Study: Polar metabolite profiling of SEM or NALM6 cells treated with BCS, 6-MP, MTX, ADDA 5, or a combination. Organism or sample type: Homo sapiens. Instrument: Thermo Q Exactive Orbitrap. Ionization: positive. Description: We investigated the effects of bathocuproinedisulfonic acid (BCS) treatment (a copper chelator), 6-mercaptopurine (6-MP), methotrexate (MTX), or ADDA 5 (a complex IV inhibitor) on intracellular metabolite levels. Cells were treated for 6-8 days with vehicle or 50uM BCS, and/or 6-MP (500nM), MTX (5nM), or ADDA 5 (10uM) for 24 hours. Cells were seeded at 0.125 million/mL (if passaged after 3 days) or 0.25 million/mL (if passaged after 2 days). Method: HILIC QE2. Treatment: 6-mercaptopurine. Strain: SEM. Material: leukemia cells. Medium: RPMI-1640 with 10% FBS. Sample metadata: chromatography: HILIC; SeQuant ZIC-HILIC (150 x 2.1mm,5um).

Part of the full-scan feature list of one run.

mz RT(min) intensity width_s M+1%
157.050 5.99 1.0e5 16 -
254.012 5.99 1.0e5 22 -
80.049 5.99 8.9e4 16 -
86.060 6.01 4.3e5 49 -
352.018 6.01 3.1e5 29 -
227.103 6.01 2.8e5 25 -
191.028 6.01 1.2e5 25 -
74.087 6.01 1.0e5 16 -
703.573 6.01 1.0e5 19 -
747.608 6.01 9.5e4 9 -
179.082 6.04 1.6e5 38 -
592.088 6.04 1.1e5 22 -
816.931 6.06 5.8e5 174 -
335.015 6.06 3.6e5 30 -
181.097 6.06 2.1e5 25 -
169.015 6.06 2.1e5 30 -
158.118 6.06 1.2e5 41 -
283.038 6.08 1.1e6 41 -
201.051 6.08 1.6e5 26 -
170.007 6.08 9.8e4 26 -
329.005 6.08 9.0e4 17 -
239.139 6.11 4.5e5 76 -
277.103 6.11 4.4e5 22 -
209.092 6.11 3.2e5 20 -
591.085 6.11 3.2e5 64 -
272.124 6.11 2.6e5 41 -
228.098 6.11 2.3e5 19 -
441.059 6.11 1.2e5 25 -
393.290 6.11 1.1e5 48 -
272.087 6.13 2.0e5 51 -
219.057 6.13 1.5e5 41 -
732.553 6.13 1.4e5 46 -
212.165 6.13 1.2e5 77 -
300.064 6.13 1.0e5 19 -
373.124 6.13 9.4e4 35 -
173.056 6.16 6.2e5 30 -
190.071 6.16 5.1e5 32 -
434.935 6.16 3.8e5 70 -
245.113 6.16 2.1e5 26 -
459.070 6.16 2.0e5 42 -
263.102 6.16 1.5e5 20 -
155.034 6.16 1.3e5 69 -
251.103 6.18 1.7e5 22 -
130.061 6.18 1.6e5 39 -
296.123 6.18 1.2e5 22 -
221.092 6.18 1.1e5 28 -
183.077 6.21 6.6e5 32 -
331.113 6.21 5.7e5 96 -
203.099 6.21 1.9e5 12 -
203.095 6.21 1.3e5 17 -
280.101 6.21 1.1e5 36 -
205.090 6.21 9.4e4 56 -
283.078 6.21 9.3e4 45 -
275.123 6.23 5.7e5 59 -
299.123 6.23 4.2e5 22 -
317.134 6.23 1.5e5 25 -
143.034 6.23 1.4e5 36 -
208.170 6.23 1.1e5 26 -
141.111 6.23 8.7e4 10 -
320.078 6.25 2.4e5 38 -
155.090 6.25 2.1e5 19 -
159.092 6.25 2.0e5 16 -
125.023 6.25 1.9e5 22 -
132.081 6.25 1.6e5 17 -
170.060 6.25 1.4e5 13 -
120.061 6.25 1.2e5 35 -
161.096 6.25 1.2e5 89 -
169.125 6.25 1.2e5 12 -
312.115 6.25 1.2e5 64 -
147.080 6.25 9.6e4 54 -
154.061 6.25 9.1e4 29 -
89.071 6.25 9.1e4 19 -
184.072 6.25 8.6e4 12 -
516.038 6.28 4.9e5 36 -
146.060 6.28 3.3e5 17 -
198.076 6.28 3.0e5 26 -
107.065 6.28 2.9e5 19 -
118.065 6.28 2.7e5 20 -
215.131 6.28 1.9e5 19 -
227.183 6.28 1.6e5 86 -
126.092 6.28 1.6e5 20 -
288.071 6.28 1.3e5 57 -
459.975 6.28 1.2e5 83 -
721.506 6.28 1.2e5 80 -
154.114 6.28 1.2e5 16 -
209.154 6.28 1.1e5 30 -
195.077 6.30 5.6e5 52 -
137.045 6.30 5.4e5 17 -
198.104 6.30 3.8e5 19 -
556.032 6.30 2.3e5 20 -
144.081 6.30 2.1e5 20 -
155.075 6.30 2.0e5 17 -
137.035 6.30 1.8e5 20 -
202.082 6.30 1.6e5 19 -
91.040 6.30 9.5e4 13 -
445.108 6.33 9.4e5 60 -
185.056 6.33 4.0e5 53 -
176.092 6.33 3.9e5 23 -
210.061 6.33 2.7e5 26 -
264.107 6.33 2.6e5 54 -
